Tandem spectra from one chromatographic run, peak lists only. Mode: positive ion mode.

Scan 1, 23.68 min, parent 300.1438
Strong	104.094	223.267	240.147	240.904	243.258	268.294	282.178	283.252
Weak	168.007	229.176

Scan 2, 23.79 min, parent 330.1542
Strong	186.076	268.312	270.219	312.276	330.153
Weak	207.147	238.280	269.252	311.318	313.280

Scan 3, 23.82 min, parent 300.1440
Strong	106.117	175.101	193.170	212.125	244.983	254.284	262.014	281.185	282.319	283.232

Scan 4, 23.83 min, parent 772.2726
Strong	147.066	149.045	207.032	221.084	225.043	239.095	281.051	295.103	299.062
Weak	369.122

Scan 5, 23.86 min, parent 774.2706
Strong	147.066	149.045	207.033	221.084	222.085	223.081	225.043	239.095	281.051	295.103

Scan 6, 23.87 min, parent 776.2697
Strong	147.066	149.045	207.033	221.084	222.085	223.081	225.043	227.040	281.051	283.048

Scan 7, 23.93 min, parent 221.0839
Strong	161.119	161.952	165.180	193.207	203.172
Weak	146.962	150.067	175.056	180.005	207.032

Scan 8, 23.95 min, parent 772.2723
Strong	147.066	149.045	207.032	221.084	225.043	239.095	281.051	295.103	299.062	355.070

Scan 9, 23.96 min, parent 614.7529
Strong	138.144	154.184	239.189
Weak	137.062	151.123	165.155	170.173	597.466

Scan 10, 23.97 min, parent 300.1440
Strong	168.024	171.212	236.289	258.153	259.062	268.314	282.185	283.292
Weak	166.821	198.863

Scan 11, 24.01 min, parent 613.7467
Strong	137.171	221.223	239.198
Weak	141.155	151.156	154.170	165.171	584.339	596.283

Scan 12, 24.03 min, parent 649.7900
Strong	313.232	591.409	613.324	614.694	631.556	632.480
Weak	439.251	442.317	589.021	593.198

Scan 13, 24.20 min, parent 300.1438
Strong	106.114	114.926	187.070	199.047	229.271	240.037	243.212	245.183	272.263	283.284

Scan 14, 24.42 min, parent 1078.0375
Strong	465.508	466.488	635.480	731.441	732.526	733.460	794.525	1030.741	1059.670	1060.605

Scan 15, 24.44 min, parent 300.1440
Strong	106.025	163.163	186.120	231.947	240.014	241.276	242.127	258.249	283.335
Weak	198.183

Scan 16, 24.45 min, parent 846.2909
Strong	147.066	149.045	207.032	221.084	225.043	239.095	281.051	295.103	299.062	355.070

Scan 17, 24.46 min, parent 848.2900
Strong	147.066	149.045	207.032	221.084	222.085	223.081	225.043	239.095	281.051	295.103

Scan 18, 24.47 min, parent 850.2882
Strong	147.066	149.045	207.032	221.084	222.085	223.081	225.043	227.039	281.051	283.048

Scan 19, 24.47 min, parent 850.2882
Strong	221.101	222.099	223.069	295.058	296.182	297.066	369.093	370.120	371.098	833.115

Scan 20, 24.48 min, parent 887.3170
Strong	868.614	869.616
Weak	796.569	797.580	852.564

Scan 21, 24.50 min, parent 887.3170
Strong	868.580	869.598
Weak	796.642	797.534	829.648	850.594	851.617

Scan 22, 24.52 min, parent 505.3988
Strong	253.126	370.771	393.482	445.390	446.905	463.372	470.260	487.368	488.374	497.059

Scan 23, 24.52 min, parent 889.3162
Strong	870.618	871.616
Weak	100.873	146.834	201.879	276.291	535.555	554.338	800.658	855.406

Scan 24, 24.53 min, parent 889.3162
Strong	678.619	829.697	870.615	871.639
Weak	679.427	798.597	830.822	831.623	845.747	851.645

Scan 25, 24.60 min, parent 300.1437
Strong	106.114	109.024	240.144	241.988	243.204	244.140	282.219	283.256
Weak	245.174	247.265

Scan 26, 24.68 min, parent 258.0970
Strong	103.104	109.100	168.099	183.127	184.210	186.004	200.069	211.102	240.219	241.148

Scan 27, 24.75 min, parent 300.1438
Strong	93.088	146.969	207.185	223.036	231.213	237.067	238.933	268.219	282.273	283.281

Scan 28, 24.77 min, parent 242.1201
Strong	182.122	183.121	184.062	196.174	200.001	224.140	225.130
Weak	96.081	199.169	207.262

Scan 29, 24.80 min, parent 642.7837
Strong	249.252	267.260
Weak	137.141	151.142	165.155	193.249	268.258	323.284	326.368

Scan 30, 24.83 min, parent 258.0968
Strong	89.983	157.185	183.211	199.079	200.042	216.188	228.249	230.080	240.212	241.197

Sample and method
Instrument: LTQ Velos ETD
Run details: run type: pooled QC; method: lipidomics LC-MS/MS positive mode
Dataset: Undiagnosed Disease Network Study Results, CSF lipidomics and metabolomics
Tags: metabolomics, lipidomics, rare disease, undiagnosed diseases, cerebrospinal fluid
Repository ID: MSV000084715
